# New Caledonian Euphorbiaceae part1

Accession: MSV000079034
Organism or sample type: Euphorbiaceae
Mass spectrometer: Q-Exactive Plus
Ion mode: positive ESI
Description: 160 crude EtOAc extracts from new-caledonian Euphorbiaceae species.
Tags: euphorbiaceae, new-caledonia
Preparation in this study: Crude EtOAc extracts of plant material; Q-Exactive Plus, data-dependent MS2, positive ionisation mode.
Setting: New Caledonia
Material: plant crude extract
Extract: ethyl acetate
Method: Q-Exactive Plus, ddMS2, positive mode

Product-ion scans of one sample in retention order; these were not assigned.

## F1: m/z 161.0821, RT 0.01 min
161.0821 999
120.0557 882
93.0451 653
68.0500 347
64.0683 248
121.0635 241
95.0608 239
119.0604 214
134.0710 206
96.0447 188

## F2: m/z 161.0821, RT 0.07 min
161.0824 999
120.0558 980
93.0451 822
68.0502 462
64.0679 447
121.0639 361
119.0607 262
96.0446 256
134.0714 250
95.0608 192

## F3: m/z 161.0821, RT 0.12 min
161.0823 999
120.0558 899
93.0452 580
68.0500 360
121.0637 317
96.0446 311
119.0604 251
134.0715 207
95.0608 204
54.0345 81

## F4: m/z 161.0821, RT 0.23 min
161.0823 999
120.0557 955
93.0450 670
68.0501 411
121.0635 344
95.0609 254
96.0446 241
134.0714 238
119.0604 181
54.0345 121

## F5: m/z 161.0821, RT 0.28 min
161.0821 999
120.0557 837
93.0451 689
68.0501 393
121.0640 276
96.0448 259
119.0606 246
134.0713 184
95.0608 177
79.0296 158

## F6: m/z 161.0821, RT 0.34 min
161.0822 999
120.0558 800
93.0451 631
68.0501 297
95.0606 252
64.0691 235
96.0447 225
119.0603 218
121.0635 198
79.0295 160

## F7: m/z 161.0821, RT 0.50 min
161.0821 999
120.0557 818
93.0451 799
68.0501 361
121.0637 294
95.0608 252
96.0448 250
134.0713 244
119.0607 239
79.0295 170

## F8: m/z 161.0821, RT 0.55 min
161.0820 999
120.0557 761
93.0450 665
68.0500 374
121.0636 334
119.0605 227
96.0448 200
95.0608 196
134.0714 164
79.0295 146

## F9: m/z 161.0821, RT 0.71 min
161.0822 999
120.0558 920
93.0452 710
68.0501 385
119.0605 266
121.0636 240
134.0710 237
96.0447 216
95.0607 206
63.9543 203

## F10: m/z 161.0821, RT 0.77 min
161.0823 999
120.0557 794
93.0450 717
68.0501 434
121.0637 311
95.0607 243
134.0714 194
119.0607 164
96.0446 144
79.0296 81

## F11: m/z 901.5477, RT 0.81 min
545.2184 999
573.2132 272
529.2237 255
499.2132 233
517.2235 218
546.2215 188
605.2389 122
555.2029 74
527.2092 64
518.2278 63

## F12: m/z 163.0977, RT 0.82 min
54.0345 999
81.0452 858
122.0714 709
163.0977 639
136.0869 194
121.0635 106
140.0817 79
95.0607 66
123.0798 65
113.9638 52

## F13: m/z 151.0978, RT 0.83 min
111.0793 999
151.0976 986
110.0715 412
69.0453 175
124.0870 140
109.0766 133
110.0835 94
67.0296 92
68.0500 91
134.0712 87

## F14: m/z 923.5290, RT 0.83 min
551.2053 999
595.1952 178
552.2081 158
645.2320 75
569.2141 64
585.2115 50
601.2372 45
586.2186 42
523.2073 38
627.2213 31

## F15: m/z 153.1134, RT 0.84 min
148.9768 999
130.9664 779
71.9298 649
72.9376 335
123.0083 209
111.9685 197
109.0110 161
90.9480 115
70.9423 103
79.0217 102

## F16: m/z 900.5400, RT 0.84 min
545.2183 999
573.2136 284
499.2120 280
529.2240 273
517.2228 260
605.2382 139
555.2011 113
561.2116 65
535.2337 60
527.2036 58

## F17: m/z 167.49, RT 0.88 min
134.9198 999
79.0217 597
152.9303 293
78.0139 251
157.0109 208
61.0113 182
116.9094 174
62.9906 154
150.9510 154
90.9481 152

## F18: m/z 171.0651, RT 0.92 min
139.0389 999
111.0443 528
89.0713 132
72.0450 95
148.9769 65
171.0655 56
93.0339 56
130.9664 53
83.0496 50
155.0339 44

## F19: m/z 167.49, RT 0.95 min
134.9198 999
79.0217 510
157.0109 375
152.9303 288
78.0139 251
61.0113 213
116.9093 183
90.9481 175
62.9906 155
150.9511 146

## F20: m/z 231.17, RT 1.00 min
114.0915 999
131.1179 202
213.1597 120
85.9801 98
214.1439 62
55.0549 50
101.0600 42
115.0948 33
83.0496 22
96.0812 22

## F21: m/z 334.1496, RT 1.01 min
137.0597 999
85.0288 332
97.0287 83
127.0388 44
145.0494 42
138.0626 32
61.0112 24
139.8973 22
69.0342 22

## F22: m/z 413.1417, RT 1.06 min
413.1418 999
395.1318 192
406.3959 18
176.9656 18
181.7972 17
220.9716 17

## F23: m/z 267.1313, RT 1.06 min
153.0999 999
267.1316 639
177.0547 389
79.0218 308
144.9471 228
153.0546 220
150.9507 198
179.0702 139
113.9639 52
144.9577 50

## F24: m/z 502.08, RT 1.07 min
234.9897 999
137.0596 457
370.0353 456
64.0289 412
216.9796 356
304.0032 356
268.0023 300
226.9998 296
249.9925 268
198.9680 258

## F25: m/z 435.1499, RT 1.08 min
183.0650 999
165.0546 923
219.0651 375
153.0545 362
85.0289 276
177.0548 211
207.0652 205
141.0546 181
237.0757 156
97.0287 150

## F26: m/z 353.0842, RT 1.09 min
353.0843 999
185.0419 545
191.0320 356
190.0240 163
79.0217 87
305.1470 45

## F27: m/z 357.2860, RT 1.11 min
227.1752 999
114.0915 944
244.2018 549
357.2857 466
340.2590 340
131.1179 313
209.1647 240
96.0811 141
339.2753 126
322.2487 110

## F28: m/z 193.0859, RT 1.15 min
162.0674 999
193.0859 374
165.0908 153
151.0753 98
133.0649 80
150.0673 72
161.0596 70
61.0112 65
178.0619 59
163.0713 55

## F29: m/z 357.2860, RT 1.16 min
227.1752 999
114.0915 923
244.2018 540
357.2858 521
340.2589 403
131.1179 324
209.1646 239
339.2750 139
96.0810 133
322.2487 118

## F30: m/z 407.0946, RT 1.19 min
167.0700 999
407.0924 385
193.0857 119
168.0733 81
316.7987 63
106.9815 55

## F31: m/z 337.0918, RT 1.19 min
191.0700 999
187.0390 985
277.0705 837
260.0677 661
204.0414 579
219.0653 552
245.0443 438
131.0491 430
262.0470 398
215.0695 395

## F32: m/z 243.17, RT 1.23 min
114.0915 999
85.0652 349
113.0599 250
131.1179 133
115.0949 31
67.0548 25
208.1332 24
140.0468 21

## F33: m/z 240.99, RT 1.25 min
181.0858 999
192.0780 491
84.9602 445
180.9841 280
162.9735 270
114.0916 116
177.0546 81
63.9638 69
182.0891 60
223.0965 59

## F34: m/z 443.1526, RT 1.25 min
443.1522 999
64.9885 116
64.9848 43
162.0479 18
65.0561 18
83.9732 15

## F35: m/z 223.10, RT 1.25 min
192.0780 999
62.0191 400
223.0963 275
177.0544 147
193.0817 84
208.0728 81
71.9298 56
190.0621 53
191.0704 53
180.0779 51

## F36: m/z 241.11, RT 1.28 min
181.0857 999
192.0779 493
84.9601 337
180.9841 172
162.9734 172
114.0915 103
195.1013 73
177.0543 71
182.0891 65
223.0962 63

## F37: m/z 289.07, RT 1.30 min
123.0442 999
163.0389 411
139.0389 281
245.0442 110
205.0495 72
151.0390 59
187.0388 54
145.0282 42
159.0442 37
197.0598 30

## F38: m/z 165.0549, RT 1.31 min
147.0443 999
119.0496 311
165.0550 230
137.0600 111
91.0548 32
148.0477 31

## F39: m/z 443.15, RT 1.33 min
443.1526 999
205.0476 57
281.0994 44
395.1335 17
185.0433 14
123.0445 14
275.2460 13
292.7737 11
139.0377 10
69.8795 10

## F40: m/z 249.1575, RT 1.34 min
249.1576 999
161.0598 117
123.0443 107
207.0653 72
179.0706 51
63.9619 32
147.0441 23
188.9245 17
189.0547 15
63.9656 15

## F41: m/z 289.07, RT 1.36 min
123.0442 999
163.0388 379
139.0389 227
205.0494 90
245.0439 67
151.0389 55
187.0392 52
135.0440 32
145.0283 29
159.0442 26

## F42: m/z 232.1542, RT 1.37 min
114.0915 999
214.1435 272
132.1018 185
55.0549 59
101.0600 54
96.0811 54
69.0704 37
115.0756 33
83.0495 30
115.0947 29

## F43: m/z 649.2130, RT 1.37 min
137.0597 999
147.0440 910
179.0703 506
163.0389 246
123.0442 214
119.0492 180
193.0497 174
299.0912 150
139.0389 140
165.0551 85

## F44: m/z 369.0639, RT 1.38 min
201.0216 999
139.0389 754
218.0816 415
151.0395 113
272.0680 94
164.0465 72
163.0390 53
202.0244 33
127.0389 31
123.0442 29

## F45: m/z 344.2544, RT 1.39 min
114.0915 999
227.1752 349
131.1179 185
326.2438 164
228.1592 138
244.2020 126
327.2268 125
314.9949 109
237.9559 80
96.0812 59

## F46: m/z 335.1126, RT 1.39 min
163.0388 999
137.0597 990
193.0497 935
147.0440 542
151.0390 316
165.0540 306
257.0801 216
267.0653 215
175.0390 214
139.0390 208

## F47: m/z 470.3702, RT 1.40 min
114.0915 999
227.1752 825
357.2859 480
470.3700 452
209.1647 449
244.2018 442
340.2589 412
322.2487 337
96.0811 226
453.3432 220

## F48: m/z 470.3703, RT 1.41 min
114.0915 999
227.1753 814
244.2018 443
357.2860 439
209.1648 429
470.3702 337
340.2577 336
322.2486 269
96.0811 242
131.1179 222

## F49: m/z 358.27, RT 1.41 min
114.0915 999
228.1593 833
245.1858 414
227.1753 376
358.2700 276
341.2426 231
209.1648 177
340.2594 176
132.1019 157
96.0811 127

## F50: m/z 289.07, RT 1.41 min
123.0442 999
163.0389 340
139.0389 268
205.0497 79
151.0390 73
245.0441 51
187.0386 44
135.0443 32
64.8827 29
145.0284 29

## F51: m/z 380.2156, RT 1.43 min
266.1836 999
380.2146 318
267.1871 49

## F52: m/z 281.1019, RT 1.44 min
81.0340 999
221.0806 613
191.0702 314
204.0781 306
220.0726 277
263.0911 273
234.0886 221
219.0653 219
235.0963 215
192.0780 207

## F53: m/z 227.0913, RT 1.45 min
167.0703 999
178.0625 793
209.0809 304
166.0625 276
139.0754 241
181.0860 221
195.0650 159
152.0468 111
183.0652 95
135.0441 94

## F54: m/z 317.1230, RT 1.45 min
197.0808 999
194.0575 674
182.0574 467
167.0701 297
209.0807 256
178.0623 185
263.0911 131
235.0957 124
163.0390 113
181.0861 112

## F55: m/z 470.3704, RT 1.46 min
114.0914 999
227.1751 948
357.2857 532
470.3696 528
244.2016 502
209.1647 452
340.2590 400
322.2482 369
453.3444 250
452.3607 218

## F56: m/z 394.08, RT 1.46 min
231.0262 999
232.0295 203
185.0420 71
394.0831 41

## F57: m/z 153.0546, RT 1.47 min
125.0598 999
153.0544 430
110.0365 336
139.0389 156
143.0338 116
125.0234 65
107.0129 57
79.0182 45
95.0130 42
111.0446 40

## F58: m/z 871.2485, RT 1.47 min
231.0264 999
393.0793 723
501.1581 445
185.0418 79
232.0300 69
394.0839 62
502.1612 31

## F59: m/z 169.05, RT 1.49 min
141.0545 999
169.0494 527
109.0286 422
126.0311 170
134.9197 141
127.0391 136
81.0340 105
155.0340 84
79.0217 69
151.0388 67

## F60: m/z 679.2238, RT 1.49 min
167.0701 999
177.0545 872
163.0388 594
209.0806 408
123.0441 325
193.0494 311
165.0545 254
149.0597 177
329.1008 167
197.0811 120
